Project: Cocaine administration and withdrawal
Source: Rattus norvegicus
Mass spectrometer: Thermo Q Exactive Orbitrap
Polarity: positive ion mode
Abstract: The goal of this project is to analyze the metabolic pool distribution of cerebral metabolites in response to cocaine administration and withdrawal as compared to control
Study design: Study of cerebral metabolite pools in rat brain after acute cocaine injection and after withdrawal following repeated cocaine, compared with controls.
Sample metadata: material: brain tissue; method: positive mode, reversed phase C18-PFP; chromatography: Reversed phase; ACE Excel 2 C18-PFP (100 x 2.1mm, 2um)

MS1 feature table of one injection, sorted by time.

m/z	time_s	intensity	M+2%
961.1	39	4.9e4	-
808.7	39	4.9e4	-
899.5	39	4.8e4	-
881.5	39	4.8e4	-
892.5	39	4.8e4	-
897.0	39	4.7e4	-
695.8	39	4.6e4	-
794.2	39	4.6e4	-
922.6	39	4.5e4	-
756.3	39	4.4e4	-
852.6	39	4.4e4	-
715.8	39	4.3e4	-
943.3	39	4.3e4	-
722.7	39	4.0e4	-
878.2	39	4.0e4	-
942.2	39	3.9e4	-
879.5	39	3.9e4	-
963.6	39	3.8e4	-
817.6	39	3.6e4	-
592.6	39	3.5e4	-
318.2	39	1.2e5	-
206.2	39	1.0e5	-
238.1	39	7.1e4	-
997.3	39	6.5e4	-
854.8	39	4.6e4	-
977.0	39	4.3e4	-
968.1	39	4.2e4	-
921.5	39	4.2e4	-
725.9	39	4.2e4	-
852.2	39	4.1e4	-
799.8	39	3.8e4	-
891.2	39	3.4e4	-
851.2	39	3.4e4	-
142.2	39	1.3e5	-
230.9	39	1.0e5	-
337.3	39	9.1e4	-
902.9	39	6.4e4	-
873.0	39	6.3e4	-
341.0	39	5.9e4	-
948.0	39	5.2e4	-
